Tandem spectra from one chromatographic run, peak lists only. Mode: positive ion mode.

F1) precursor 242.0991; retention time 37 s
82.0617 33
83.0634 33
84.0432 48
102.9697 32
105.0344 47
108.0503 44
110.0701 50
126.0703 44
140.9027 38
163.0414 53
164.0645 45
165.0672 65
167.0804 38
169.0750 36
178.0857 100
181.0021 58
182.1292 45
185.0954 39
192.0650 51
196.0986 42
205.0643 51
208.0567 33
209.0453 73
211.0374 48
215.1688 55
222.0968 82
223.1049 33
224.0900 48

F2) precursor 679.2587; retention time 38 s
331.1942 4
337.1033 36
337.7614 4
338.1066 5
365.0575 3
365.1361 100
365.2668 3
366.1411 13
368.0709 3
368.1548 4
370.8311 5
409.0341 4
432.1712 3
462.5388 3
657.4388 3

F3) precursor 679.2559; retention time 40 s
239.7737 3
243.0905 4
337.1046 54
338.1089 11
365.1370 100
366.1419 15
369.1132 4
563.6063 3

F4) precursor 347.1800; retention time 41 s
86.0864 7
114.0553 9
129.0562 9
146.0611 9
157.0896 9
168.1023 14
185.1615 13
186.0868 20
186.1126 100
187.0257 10
196.1746 12
204.0725 9
204.1223 17
205.1241 10
215.1347 9
251.0536 11
274.0269 9
292.1170 8
293.1519 25
302.0863 7
311.1535 27
312.0880 8
326.8700 7
328.0673 11
329.1652 21
330.1664 10
331.1797 8
347.1797 65

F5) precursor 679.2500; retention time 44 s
237.1257 3
252.2171 4
297.9937 3
314.8748 4
315.9962 3
320.1295 4
328.0526 4
337.1025 63
338.1034 18
338.1328 6
365.1368 100
366.1411 24
367.1443 4
376.9898 4
380.1204 3
404.1670 4
407.0723 3
422.0757 4
485.9075 4
514.4966 4
535.6656 3
641.8770 4

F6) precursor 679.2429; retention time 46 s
337.0702 5
337.1037 35
338.1078 13
361.1039 4
365.1351 100
365.1773 4
366.1402 15

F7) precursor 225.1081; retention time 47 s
82.0036 5
105.0341 9
118.0655 5
125.0564 4
128.0541 5
129.9942 4
132.0494 6
138.0518 5
146.0586 14
149.0617 4
153.0406 6
161.9721 12
162.0867 4
167.1158 6
177.9782 4
183.1122 6
190.0559 8
190.0880 6
195.1173 6
198.0314 6
201.0032 5
202.0636 5
203.0641 6
206.0769 7
208.0965 4
209.1293 6
209.1497 5
225.1097 100

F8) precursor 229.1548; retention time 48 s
86.0963 100
105.0335 7
106.0378 6
116.0691 46
117.0742 6
119.9489 4
132.0995 8
144.0675 3
149.0587 17
184.1335 8
191.0287 4
203.0049 4
204.9665 3
206.9314 3
211.0627 3
211.0962 6
212.9868 3
224.0323 3
224.8062 4
229.1562 91

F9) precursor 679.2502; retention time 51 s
337.1042 53
338.1036 8
339.1020 4
365.1361 100
366.0988 5
366.1350 20
367.1400 5
381.0327 4
460.0775 3
565.4763 3
569.0786 3

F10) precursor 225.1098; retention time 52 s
84.9584 7
97.0657 7
99.0785 6
101.0591 13
105.0346 7
107.0443 7
112.0253 7
120.0860 8
121.0798 8
127.0587 8
131.9798 11
136.9638 6
142.0476 6
147.0474 6
161.9733 5
165.0073 8
165.0908 5
170.0880 8
178.0815 4
178.1223 5
183.1184 6
183.9942 6
184.0641 4
184.9670 5
190.1323 5
214.0450 6
216.0257 11
225.1083 100

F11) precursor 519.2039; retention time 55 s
144.0862 10
146.0366 9
146.0607 21
148.0565 8
149.0636 7
163.0792 8
174.1149 8
183.1242 8
187.0993 10
188.0729 100
189.0744 30
197.1656 7
205.0967 55
206.1028 16
208.0278 7
212.9993 9
218.8694 8
220.0130 10
249.1207 9
290.1317 8
299.0422 7
333.1422 8
337.1036 27
377.0641 11
383.0195 7
421.0371 9
471.1611 9
516.2610 7

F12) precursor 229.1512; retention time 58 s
84.0784 5
86.0973 77
93.0724 4
105.0332 8
116.0369 5
116.0699 100
116.0962 3
117.0694 3
132.0992 6
136.9725 4
138.0913 4
139.0666 3
142.9964 4
143.0360 5
149.0265 5
149.0590 12
154.1027 8
165.0632 5
179.9846 4
181.0211 3
181.0864 5
181.9239 3
181.9523 5
183.1493 5
193.0896 4
199.0404 4
211.1041 5
219.0695 4

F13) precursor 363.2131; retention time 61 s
81.0687 19
86.0936 29
96.0389 21
106.0518 19
132.0731 24
163.0712 40
164.0727 38
164.1048 22
166.1178 31
174.0441 20
191.0275 19
191.8911 19
200.1286 100
205.0362 26
213.1169 23
218.0747 19
218.1141 45
223.0629 19
263.0862 19
266.9954 26
283.0606 21
289.8524 23
309.1879 73
322.9349 19
328.1731 19
343.0866 21
344.1976 19
345.2044 44

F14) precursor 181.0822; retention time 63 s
96.0444 5
97.9701 9
113.9845 5
115.9755 5
121.0986 5
122.0922 5
124.0505 5
125.0938 5
127.0514 7
134.0889 14
139.1254 10
141.9551 6
143.1030 5
152.0082 5
164.0404 6
171.0890 8
181.0827 100

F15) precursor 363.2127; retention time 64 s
86.0910 22
96.0390 33
101.0591 24
152.1082 22
154.9510 22
163.0793 57
164.0802 80
164.1050 24
166.1219 47
177.9863 22
181.0865 21
196.0898 25
200.1292 100
213.7973 25
218.0943 22
218.1407 38
251.0154 22
281.9038 23
289.0670 24
301.1390 23
306.9597 22
309.1756 73
327.1917 31
343.9899 22
345.1969 72
346.2105 30
361.1927 30
363.2123 50

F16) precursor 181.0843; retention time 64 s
81.0344 3
95.9319 4
106.0359 3
107.0873 3
111.9642 2
123.0741 3
131.9742 5
139.1208 3
141.9578 2
155.0741 4
159.0349 5
159.9684 2
162.0712 4
163.0383 3
165.0499 3
171.0840 3
177.0398 2
181.0841 100

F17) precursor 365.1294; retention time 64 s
110.0792 27
112.0761 14
114.0587 14
156.0815 16
168.0966 15
182.1134 23
186.1174 23
188.1074 14
200.1272 100
216.0863 15
218.1407 20
223.1660 13
249.1201 14
258.0729 13
258.1041 28
289.9763 15
308.0675 17
309.1821 25
310.1393 14
310.1766 21
327.1885 27
329.1898 14
337.0575 16
345.0679 21
345.1940 40
346.2159 14
363.1675 14
363.2174 56

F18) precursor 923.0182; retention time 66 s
227.9184 4
229.9203 5
245.9356 6
246.9176 4
247.9321 14
248.9166 6
250.9126 4
299.9320 4
321.9297 16
339.9431 4
341.9362 4
431.9518 5
433.9291 4
451.9518 7
453.9510 9
454.9383 4
545.9598 8
565.9640 11
566.9384 4
657.9667 8
675.9648 4
677.9735 41
678.9605 7
789.8970 4
789.9939 51
790.9903 12
807.9944 4
923.0134 100

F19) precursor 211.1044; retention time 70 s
95.0334 9
105.0299 38
106.0343 9
122.0267 8
124.0385 10
138.0351 7
141.0937 10
149.0182 11
149.0575 100
150.0642 12
158.9686 7
160.9861 11
162.0085 6
166.9559 7
167.0219 5
167.1132 10
173.0686 7
175.0975 6
179.0044 11
183.1123 6
186.9716 7
187.0873 7
195.0971 5
202.1321 10

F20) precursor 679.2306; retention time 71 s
295.8811 4
337.1039 52
338.1089 15
340.1106 3
343.7850 4
365.1364 100
366.1371 22
367.1425 6
406.3590 4

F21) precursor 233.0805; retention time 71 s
75.0552 6
84.0427 5
105.0369 3
145.1414 4
160.9927 3
163.9731 4
164.0674 5
174.9786 6
180.0089 4
186.1069 5
187.0356 3
190.0997 6
197.0087 7
199.1015 3
207.0253 3
212.0591 7
215.0205 7
216.1178 4
231.1453 4
233.0784 100

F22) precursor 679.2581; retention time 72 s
207.0401 3
303.1094 3
335.1329 3
337.1051 59
338.0793 4
338.1053 16
339.1129 5
365.0707 4
365.1348 100
366.1384 21
367.1363 8
417.0207 4
474.0943 5
565.9462 3

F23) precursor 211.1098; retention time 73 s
105.0333 31
107.0483 4
110.0586 5
114.0514 4
120.0787 4
122.0248 8
123.0891 3
123.1173 5
128.0370 8
136.0403 4
148.1147 4
149.0583 100
150.0642 5
167.1176 3
168.0070 4
168.9599 4
177.0280 5
193.0490 3
199.0487 4
211.1064 24

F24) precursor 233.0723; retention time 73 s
77.0383 29
84.9588 26
105.0300 100
122.0317 33
123.8740 27
160.0708 47
188.0722 45
190.0758 33
192.0580 28
197.0075 26
200.0598 38
209.0649 59
209.1170 25
212.0160 36
215.9990 29
216.0301 21
218.0373 42
218.0664 44
231.1709 52

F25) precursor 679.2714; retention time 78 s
337.1046 72
338.1105 14
365.1346 100
366.1381 17
454.1478 3

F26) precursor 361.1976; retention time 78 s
105.0341 18
115.0953 6
137.0801 10
149.0596 6
150.0896 10
154.0878 6
163.0513 15
163.0739 100
164.0779 29
164.1053 12
186.1140 26
188.0478 7
199.1115 7
200.1284 44
204.1201 6
218.1306 15
231.0976 9
250.0999 6
262.9829 6
272.1054 7
307.8806 7
309.1948 11
325.1798 8
327.1832 14
343.1805 32
345.1989 20
359.2089 10
361.1942 32

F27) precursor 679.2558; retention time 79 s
285.0888 4
291.0915 4
318.0595 5
337.1033 63
338.1074 18
365.0217 4
365.1360 100
366.1393 21
367.1499 4

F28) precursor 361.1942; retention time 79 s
105.0317 17
106.0353 11
128.0726 6
149.0584 8
154.1219 5
163.0448 10
163.0744 100
164.0810 13
182.1189 10
186.1138 24
200.1275 34
201.1308 11
218.1438 20
246.9866 8
247.1239 6
254.0903 8
266.8405 7
288.1384 7
294.0485 7
299.0988 7
309.1854 17
310.1938 6
325.1731 23
327.1939 11
336.9906 6
343.1881 23
344.1315 7
345.1983 19

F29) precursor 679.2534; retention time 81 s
163.0793 3
315.1097 3
328.0857 3
337.1035 85
338.1058 18
364.9617 3
365.1343 100
365.3921 3
366.1345 19
437.3623 4
445.0759 3
447.8701 4
460.0830 3
472.9938 3
504.1127 3
577.9901 4

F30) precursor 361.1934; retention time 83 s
105.0321 11
127.0619 4
150.0898 7
163.0738 100
164.0703 5
164.1087 8
166.1269 7
167.0821 4
168.1020 4
182.1188 4
186.1110 9
199.1819 6
200.1275 29
205.0756 6
218.1382 14
219.1526 4
247.0242 4
297.1375 4
307.1680 12
309.1826 12
316.9715 4
322.0675 5
325.1747 21
326.1725 6
327.1902 12
330.8933 4
343.1837 20
361.1987 21

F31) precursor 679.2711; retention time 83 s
99.0507 3
337.1017 55
338.1066 11
365.1357 100
366.1396 16
367.1382 5

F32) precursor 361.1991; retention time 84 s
86.0935 5
105.0317 12
116.0677 6
139.0460 5
163.0753 100
164.0802 15
179.1094 5
181.1013 4
186.1079 7
200.1273 51
212.0695 7
218.1406 16
219.1619 8
227.1732 13
228.1761 8
256.0924 5
270.0862 5
308.1699 6
317.0597 6
325.1761 16
327.1945 9
338.8617 4
343.1743 9
344.1887 8
346.1856 5
359.1628 6
359.2354 5
361.1960 46

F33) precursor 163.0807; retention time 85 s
77.0405 24
79.0110 28
83.0482 25
97.9952 34
98.9547 24
105.0319 100
107.0871 19
116.0528 22
117.9797 26
139.9814 52
140.0087 25

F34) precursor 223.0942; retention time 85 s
89.0568 5
90.0578 8
91.0536 5
105.0296 11
125.1071 5
129.0979 5
148.0761 7
162.1003 6
164.0597 6
173.0347 10
176.0791 9
177.1089 6
177.9813 6
182.9447 9
183.0289 8
187.0866 12
188.1246 7
195.0095 7
197.0074 13
200.9573 5
205.0803 6
207.0253 6
207.0652 7
208.0591 8
213.0775 8
218.0601 6
221.2418 5
223.0918 100

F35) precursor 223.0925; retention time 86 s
84.0801 4
95.1166 3
101.0547 4
105.0330 8
107.0506 5
121.1057 6
126.0589 3
132.9551 4
151.0850 4
153.9942 5
154.9408 5
155.0284 4
163.0412 6
168.1021 5
179.0311 4
182.9465 6
195.0206 4
197.0128 9
201.0452 4
205.0822 6
206.0644 5
210.0576 6
211.9711 6
214.9322 6
215.0153 4
219.0309 5
221.0278 3
223.0945 100

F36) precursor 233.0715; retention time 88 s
105.0339 40
109.1001 62
131.0769 65
136.0343 31
146.0573 56
159.1107 40
168.9789 37
173.0719 67
181.9885 58
186.0930 79
188.0304 71
193.9289 38
195.0713 77
202.0191 42
203.0331 40
209.0638 89
211.0256 48
213.0540 71
215.0175 37
216.1572 52
218.0786 75
221.0752 100
228.0060 62
230.9843 38

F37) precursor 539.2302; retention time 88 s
134.0237 4
217.0371 3
223.0987 7
225.1104 27
242.1081 3
250.1207 3
330.9003 4
335.2127 5
337.1053 100
338.1044 17
409.0485 3
424.8600 4
502.9228 3

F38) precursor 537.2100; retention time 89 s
203.0867 3
223.0901 4
225.1089 21
296.9167 3
297.0745 4
337.0106 4
337.1044 100
338.1072 15
339.1094 3
339.9124 4
342.0093 5
365.1343 4
366.1481 3
370.0382 4
408.8534 3
437.1150 3
468.9982 3
495.1026 3
504.5844 7

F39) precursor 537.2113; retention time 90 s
225.1113 21
261.1056 4
337.1063 100
338.1088 22
396.0944 3
421.9168 3
428.8067 4
456.1249 3

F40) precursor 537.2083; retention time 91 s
223.0943 4
224.1462 3
225.1088 13
337.1053 100
338.1057 14
443.9514 3

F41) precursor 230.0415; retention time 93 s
86.0955 6
105.0383 11
105.0712 25
106.0242 8
116.0692 8
121.0294 7
130.0889 7
135.0794 6
150.0685 9
152.0460 9
156.0781 8
157.0930 10
160.9946 15
172.9537 7
188.0005 6
198.0107 7
211.1584 9
212.0965 20
215.0238 9
230.0382 100

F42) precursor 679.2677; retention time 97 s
143.9067 3
291.0873 3
337.1035 60
338.1049 13
365.1359 100
366.1383 37

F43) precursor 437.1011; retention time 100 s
156.0755 8
162.0560 5
191.1482 6
201.0658 6
223.0825 6
225.1118 8
230.0425 100
231.0341 5
233.0787 8
234.1022 5
235.0832 5
238.0382 7
249.0793 9
252.0150 6
253.0643 5
267.1433 5
282.0291 6
322.1150 6
333.6741 5
334.0934 20
337.1080 6
338.0546 7
341.0313 5
346.1290 6
352.0379 7
365.0627 7
365.2095 10
378.1476 6

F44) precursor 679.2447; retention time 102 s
337.0432 3
337.1066 37
338.1118 6
365.1350 100
366.1385 15
367.1400 4

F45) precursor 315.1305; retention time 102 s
105.0330 12
149.0587 100
150.0627 10

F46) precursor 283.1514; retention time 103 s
95.0812 10
109.1039 9
119.0510 8
135.0999 7
136.0749 6
151.1565 10
162.0580 8
163.0466 7
191.1790 7
193.1327 7
207.1021 8
209.1145 6
211.0947 6
215.0268 8
236.0447 7
238.0352 8
238.1154 12
258.9038 6
264.8934 8
265.1504 9
267.1592 5
283.1516 100

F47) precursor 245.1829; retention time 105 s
84.9585 5
86.0958 100
105.0337 5
123.0804 3
125.0484 6
129.0998 10
130.0869 9
132.1004 17
147.1112 5
156.1385 4
178.9977 3
182.1561 6
190.9184 6
196.9794 6
199.0508 4
199.1182 4
199.1797 4
201.0348 3
202.1167 4
217.0354 3
217.0853 7
230.1047 4
233.0580 10
245.1820 63

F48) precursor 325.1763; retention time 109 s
81.0303 8
85.0819 7
113.0570 7
119.9690 9
120.0465 9
134.0832 6
136.9757 8
153.1096 10
171.0318 7
171.0531 7
175.0348 8
183.0087 7
189.0999 9
207.1136 44
215.0204 9
215.0968 7
225.1228 10
235.1470 7
236.1749 8
249.0749 9
249.1049 8
263.0410 7
267.0496 9
280.1607 14
288.9247 7
309.1794 9
323.1777 13
325.1754 100

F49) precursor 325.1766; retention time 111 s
80.9515 5
84.0378 4
101.0588 3
116.0678 7
130.0463 4
142.0576 4
145.0458 3
167.0273 4
171.0907 4
173.0094 3
185.1718 6
189.1035 5
194.0784 3
203.0253 4
205.9231 3
207.0781 3
207.1132 22
208.1156 6
213.1601 5
225.1223 9
246.0236 3
246.0543 4
252.0951 5
273.0655 3
280.1292 3
313.0742 4
322.1229 4
325.1763 100

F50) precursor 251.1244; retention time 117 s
97.0616 3
98.9774 2
105.0320 4
119.0181 2
132.0747 4
138.0963 4
139.9292 2
143.0625 2
151.1258 2
165.0646 2
173.0537 3
175.0398 2
181.0498 2
182.0305 5
187.0941 2
192.0659 3
200.0276 2
202.0014 3
203.1398 3
205.0173 2
206.1198 12
209.0699 2
215.0206 3
216.1089 3
220.1288 3
227.0506 2
233.0890 2
251.1265 100

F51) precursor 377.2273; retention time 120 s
82.0671 10
85.0280 11
100.0407 12
124.0768 10
149.0606 25
164.1046 30
165.1104 14
182.1183 17
199.0963 10
200.1280 100
201.1320 20
218.1010 12
235.1508 13
237.0280 15
261.0641 23
277.1124 11
315.1360 12
323.1721 31
323.1969 62
324.2075 17
327.0813 10
332.1430 10
341.2088 39
359.2089 32
359.3006 11
368.2062 19
375.1573 25
377.2268 24

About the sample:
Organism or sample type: Homo sapiens
MS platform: maXis
Study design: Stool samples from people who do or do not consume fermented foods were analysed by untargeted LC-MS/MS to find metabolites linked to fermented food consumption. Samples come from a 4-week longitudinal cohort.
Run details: material: feces
Title: Danone fermentation study
Keywords: fecal, fermentation, fermented foods
MassIVE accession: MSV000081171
